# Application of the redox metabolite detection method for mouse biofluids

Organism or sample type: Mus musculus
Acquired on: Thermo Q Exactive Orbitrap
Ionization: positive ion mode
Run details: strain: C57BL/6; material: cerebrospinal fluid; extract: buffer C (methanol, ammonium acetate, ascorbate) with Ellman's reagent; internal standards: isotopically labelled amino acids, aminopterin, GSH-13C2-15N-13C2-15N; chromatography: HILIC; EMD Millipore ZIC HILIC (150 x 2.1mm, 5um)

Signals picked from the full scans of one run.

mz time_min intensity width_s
559.855 19.49 4.7e4 41
655.831 19.49 4.1e4 41
441.297 19.49 3.3e4 36
758.818 19.49 3.3e4 13
765.739 19.49 3.0e4 39
220.182 19.49 2.8e4 341
823.294 19.49 2.4e4 42
833.784 19.51 1.2e5 47
855.765 19.51 1.1e5 44
870.701 19.51 1.1e5 45
815.747 19.51 9.9e4 35
316.188 19.51 9.0e4 66
908.746 19.51 7.4e4 33
593.330 19.51 5.6e4 27
923.682 19.51 4.3e4 35
834.285 19.51 4.3e4 29
867.255 19.51 3.0e4 18
814.776 19.51 3.0e4 27
586.785 19.51 2.9e4 13
128.963 19.54 9.8e4 23
234.929 19.54 8.8e4 23
811.801 19.54 7.4e4 41
888.739 19.54 6.8e4 48
917.766 19.54 6.5e4 45
859.709 19.54 5.2e4 53
610.864 19.54 4.3e4 41
128.969 19.54 4.2e4 32
173.078 19.54 4.2e4 30
215.125 19.54 4.1e4 35
404.886 19.54 3.3e4 29
348.989 19.54 3.3e4 36
907.777 19.54 3.2e4 16
487.867 19.54 3.0e4 30
128.070 19.54 3.0e4 20
183.101 19.54 2.9e4 240
261.120 19.54 2.9e4 48
710.284 19.54 2.7e4 29
582.339 19.54 2.6e4 16
129.091 19.54 2.3e4 18
625.785 19.56 1.4e5 54
791.792 19.56 1.3e5 45
740.784 19.56 1.3e5 47
749.801 19.56 1.2e5 47
612.836 19.56 1.2e5 45
539.846 19.56 1.0e5 42
213.146 19.56 1.0e5 38
601.846 19.56 9.4e4 20
954.683 19.56 8.5e4 42
910.722 19.56 7.8e4 33
866.724 19.56 6.9e4 32
674.837 19.56 5.9e4 32
274.924 19.56 5.7e4 18
943.687 19.56 5.2e4 44
554.814 19.56 5.2e4 39
526.830 19.56 4.0e4 45
234.902 19.56 3.2e4 13
719.302 19.56 3.1e4 42
624.329 19.56 3.0e4 26
655.330 19.56 2.8e4 26
792.293 19.56 2.7e4 47
561.828 19.59 1.4e5 48
550.837 19.59 1.3e5 41
435.854 19.59 1.3e5 35
667.792 19.59 1.3e5 50
711.754 19.59 1.2e5 44
696.819 19.59 1.2e5 44
643.837 19.59 1.1e5 41
875.774 19.59 1.0e5 41
709.783 19.59 1.0e5 53
793.765 19.59 1.0e5 47
932.703 19.59 9.3e4 44
837.727 19.59 8.5e4 42
466.856 19.59 8.3e4 32
593.805 19.59 5.1e4 32
542.321 19.59 4.1e4 30
168.938 19.59 3.7e4 32
606.293 19.59 3.6e4 54
426.868 19.59 3.4e4 32
127.969 19.59 3.3e4 23
739.311 19.59 3.1e4 29
752.273 19.59 3.0e4 9
697.321 19.59 2.6e4 12
302.905 19.59 2.5e4 16
127.086 19.59 2.3e4 10
688.801 19.59 2.2e4 10
751.773 19.61 1.2e5 30
769.810 19.61 8.2e4 45
784.743 19.61 7.0e4 45
773.755 19.61 6.1e4 48
753.745 19.61 5.9e4 41
939.747 19.61 5.3e4 27
360.877 19.61 4.8e4 23
572.820 19.61 4.4e4 44
317.915 19.61 4.1e4 15
215.157 19.61 4.0e4 63
930.728 19.61 3.8e4 45
455.863 19.61 3.7e4 29
74.097 19.61 2.9e4 27
741.284 19.61 2.8e4 29
413.872 19.61 2.6e4 11
